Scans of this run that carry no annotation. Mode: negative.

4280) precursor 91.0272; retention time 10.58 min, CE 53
55.8855  94 / 56.6094  99 / 74.5340  100

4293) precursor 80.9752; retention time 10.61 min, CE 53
51.7994  80 / 58.7642  88 / 71.4903  100 / 79.2009  98

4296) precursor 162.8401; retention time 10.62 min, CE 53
51.1535  8 / 53.4188  8 / 54.0930  9 / 68.6308  9 / 81.9491  8 / 82.2108  9 / 91.9904  32 / 128.5800  11 / 137.2524  11 / 147.3286  11 / 162.8405  100

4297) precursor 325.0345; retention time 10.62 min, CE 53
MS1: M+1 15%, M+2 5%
54.0320  8 / 55.8930  8 / 80.9657  100 / 111.0214  53 / 325.0361  24

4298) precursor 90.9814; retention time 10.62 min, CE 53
50.3679  80 / 55.9557  81 / 57.2889  100 / 69.4777  83

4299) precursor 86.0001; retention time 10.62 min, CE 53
51.2953  77 / 61.8899  90 / 76.6413  100 / 80.5458  90

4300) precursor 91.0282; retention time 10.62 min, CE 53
60.5920  91 / 83.3932  100 / 86.7031  99

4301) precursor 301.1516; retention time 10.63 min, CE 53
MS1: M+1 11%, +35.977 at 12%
57.0019  34 / 59.9458  42 / 74.0251  72 / 91.9903  100 / 101.0731  59 / 160.8394  50 / 200.1420  61 / 301.1528  96

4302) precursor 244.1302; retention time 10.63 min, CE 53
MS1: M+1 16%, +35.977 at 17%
55.8990  39 / 72.0946  42 / 91.9915  86 / 116.0724  61 / 244.1306  100

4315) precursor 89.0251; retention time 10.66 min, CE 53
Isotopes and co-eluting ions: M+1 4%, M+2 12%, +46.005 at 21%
74.9213  3 / 89.0251  100

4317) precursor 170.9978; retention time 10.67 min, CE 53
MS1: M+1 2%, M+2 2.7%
80.9657  100

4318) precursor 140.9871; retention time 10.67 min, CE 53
68.9959  90 / 76.0230  54 / 76.9704  100 / 93.9924  67 / 121.8941  59 / 132.9205  66

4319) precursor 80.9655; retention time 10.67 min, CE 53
68.4139  8 / 80.9657  100

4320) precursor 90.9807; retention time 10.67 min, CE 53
53.9844  100 / 60.1090  86 / 65.4147  96 / 72.9046  93 / 74.0446  92 / 86.6996  96

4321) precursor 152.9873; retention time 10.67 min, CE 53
57.9782  43 / 59.0137  100 / 64.8823  33 / 78.9594  79 / 98.1370  37

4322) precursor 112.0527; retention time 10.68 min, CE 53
58.7552  12 / 65.0044  14 / 69.1019  13 / 71.3407  17 / 81.6049  17 / 93.7478  15 / 102.2714  15 / 112.0530  100

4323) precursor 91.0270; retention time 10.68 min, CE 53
55.8971  85 / 63.0400  90 / 71.7529  87 / 75.3067  100 / 77.4723  88

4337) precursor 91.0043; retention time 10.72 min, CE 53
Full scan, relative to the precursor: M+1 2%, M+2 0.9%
65.1563  90 / 66.8662  76 / 75.9517  87 / 82.5238  100

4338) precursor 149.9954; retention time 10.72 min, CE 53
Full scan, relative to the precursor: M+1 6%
59.9009  24 / 65.9388  27 / 89.9971  32 / 91.9937  39 / 106.0058  43 / 126.0687  35 / 149.9957  100

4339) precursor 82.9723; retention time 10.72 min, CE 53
51.9947  79 / 66.9593  100 / 68.9100  84 / 70.0188  85

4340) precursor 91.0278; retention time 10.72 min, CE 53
53.3947  100 / 57.2196  77 / 62.2704  77 / 67.7044  88 / 71.9863  86 / 76.5966  96 / 77.0577  95 / 82.5826  86

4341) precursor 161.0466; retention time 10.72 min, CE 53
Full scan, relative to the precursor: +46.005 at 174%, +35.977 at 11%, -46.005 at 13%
50.2833  89 / 73.0297  100 / 74.5579  98 / 81.4901  85 / 89.5847  90 / 90.8522  85 / 107.0038  85 / 115.5349  92 / 117.6377  87

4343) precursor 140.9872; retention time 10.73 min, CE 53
53.2113  70 / 63.9995  80 / 70.4007  87 / 92.1761  93 / 100.5405  83 / 121.3920  100

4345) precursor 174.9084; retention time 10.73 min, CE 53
71.9764  40 / 87.0093  68 / 91.9922  100 / 156.9461  64

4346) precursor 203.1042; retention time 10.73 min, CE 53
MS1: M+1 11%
51.3576  57 / 53.9915  73 / 54.3782  59 / 58.5235  59 / 66.9952  65 / 67.7299  85 / 75.2211  73 / 75.8007  77 / 90.7594  74 / 91.9881  100 / 109.2630  68 / 119.7911  73

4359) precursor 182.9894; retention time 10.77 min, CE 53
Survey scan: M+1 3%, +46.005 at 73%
68.9958  100 / 112.9871  27

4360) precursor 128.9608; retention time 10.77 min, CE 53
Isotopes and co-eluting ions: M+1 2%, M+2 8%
84.9437  100 / 91.9919  34 / 101.8666  15 / 126.1404  16

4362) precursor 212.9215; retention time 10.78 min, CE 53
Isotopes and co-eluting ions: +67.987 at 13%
55.5188  75 / 67.6505  91 / 73.0140  79 / 79.1337  88 / 82.3832  95 / 83.3669  86 / 83.9822  92 / 86.5067  100

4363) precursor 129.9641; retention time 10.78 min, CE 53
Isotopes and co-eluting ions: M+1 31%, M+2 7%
52.2187  24 / 59.6132  29 / 62.2602  25 / 75.2944  25 / 82.3647  27 / 91.9898  100 / 113.5774  27 / 119.3480  28

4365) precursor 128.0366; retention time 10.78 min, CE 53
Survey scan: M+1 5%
51.3910  17 / 60.6748  18 / 64.1245  22 / 80.7907  21 / 81.1957  19 / 84.2793  19 / 92.4814  19 / 115.9764  20 / 128.0366  100

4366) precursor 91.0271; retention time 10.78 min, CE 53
53.7203  100 / 56.6926  78 / 63.5142  95

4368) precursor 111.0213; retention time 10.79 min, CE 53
55.2296  33 / 71.7959  38 / 77.4519  41 / 91.7035  38 / 111.0215  100

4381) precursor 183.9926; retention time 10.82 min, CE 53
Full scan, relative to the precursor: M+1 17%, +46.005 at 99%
57.0495  9 / 68.9958  100 / 69.9993  50 / 72.0186  9 / 83.9064  10 / 91.9910  23 / 112.9871  11 / 113.9897  23 / 141.8888  10 / 149.8295  10

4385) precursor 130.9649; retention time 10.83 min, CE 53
51.0627  70 / 54.0035  74 / 58.9796  77 / 102.0377  100 / 102.9697  84 / 117.8921  87 / 122.1379  83

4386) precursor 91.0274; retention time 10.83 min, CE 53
50.1401  62 / 53.8492  74 / 67.1488  87 / 86.3842  81 / 86.6967  100

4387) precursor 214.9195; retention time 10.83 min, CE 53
55.0347  26 / 58.1985  25 / 78.3376  27 / 91.9887  100 / 149.0440  31

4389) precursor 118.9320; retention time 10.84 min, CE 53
50.6730  82 / 51.1278  85 / 53.2321  98 / 61.6717  100 / 62.3311  99

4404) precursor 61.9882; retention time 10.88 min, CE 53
61.9883  100

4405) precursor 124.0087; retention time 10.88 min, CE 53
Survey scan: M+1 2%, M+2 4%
79.9578  100 / 124.0088  37

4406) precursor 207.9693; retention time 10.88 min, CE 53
79.9577  100 / 124.0087  29

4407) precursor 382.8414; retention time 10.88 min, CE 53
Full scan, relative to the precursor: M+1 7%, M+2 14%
78.5192  100 / 82.1600  77 / 164.7577  96 / 232.7037  97 / 344.9329  87

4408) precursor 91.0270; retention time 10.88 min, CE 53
84.5835  100

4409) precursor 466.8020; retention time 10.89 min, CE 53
58.5709  76 / 67.6158  80 / 71.9554  81 / 104.6018  92 / 196.3094  88 / 392.0626  100

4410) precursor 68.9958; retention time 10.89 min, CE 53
54.3353  100

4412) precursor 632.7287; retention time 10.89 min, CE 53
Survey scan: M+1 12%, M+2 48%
60.0750  24 / 61.9949  24 / 91.9886  100 / 128.9610  33 / 182.7979  31 / 252.3167  28 / 315.7450  29

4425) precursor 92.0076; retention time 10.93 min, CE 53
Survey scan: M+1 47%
51.1053  75 / 69.5651  100 / 77.1163  100

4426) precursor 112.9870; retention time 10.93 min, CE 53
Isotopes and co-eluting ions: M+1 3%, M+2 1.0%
68.9958  100

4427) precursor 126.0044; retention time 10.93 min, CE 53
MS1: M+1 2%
81.9536  100 / 81.9612  13 / 126.0046  34

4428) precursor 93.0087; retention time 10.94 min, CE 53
63.4575  71 / 87.5449  67 / 93.0101  100

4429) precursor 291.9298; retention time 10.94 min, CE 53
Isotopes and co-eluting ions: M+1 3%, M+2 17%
79.9578  100 / 124.0088  40

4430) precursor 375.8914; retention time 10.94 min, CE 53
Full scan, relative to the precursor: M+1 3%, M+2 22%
79.9578  100 / 124.0088  45

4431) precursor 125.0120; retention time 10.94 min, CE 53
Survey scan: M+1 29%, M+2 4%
79.9577  100 / 80.9572  29 / 125.0131  29

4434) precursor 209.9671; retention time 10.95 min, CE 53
79.9577  100 / 81.9536  56 / 124.0088  34 / 126.0047  16

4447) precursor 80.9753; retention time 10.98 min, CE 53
51.0738  83 / 66.2143  95 / 66.7365  98 / 74.1413  95 / 74.9687  100

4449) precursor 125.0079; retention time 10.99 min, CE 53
79.9578  100 / 80.9573  30 / 80.9620  4

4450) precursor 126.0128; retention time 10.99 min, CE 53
81.9537  100 / 81.9613  14 / 126.0131  5

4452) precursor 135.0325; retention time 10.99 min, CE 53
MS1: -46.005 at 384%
65.0145  51 / 66.0097  14 / 89.0250  13 / 92.0262  100 / 135.0328  80

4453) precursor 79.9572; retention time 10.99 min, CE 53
60.0444  22 / 62.5016  23 / 66.8753  28 / 71.5140  22 / 79.9580  100

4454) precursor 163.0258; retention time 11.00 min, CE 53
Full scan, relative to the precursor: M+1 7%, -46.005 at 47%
53.0941  43 / 59.6367  46 / 85.3141  41 / 91.9885  90 / 91.9935  100 / 106.8006  51 / 128.2044  48 / 153.3211  62 / 154.1050  52

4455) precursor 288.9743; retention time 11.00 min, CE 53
79.9577  100 / 81.9535  30 / 108.8747  6 / 124.0082  33 / 126.0046  11 / 146.9698  6

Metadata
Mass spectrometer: Thermo Q Exactive Orbitrap
Study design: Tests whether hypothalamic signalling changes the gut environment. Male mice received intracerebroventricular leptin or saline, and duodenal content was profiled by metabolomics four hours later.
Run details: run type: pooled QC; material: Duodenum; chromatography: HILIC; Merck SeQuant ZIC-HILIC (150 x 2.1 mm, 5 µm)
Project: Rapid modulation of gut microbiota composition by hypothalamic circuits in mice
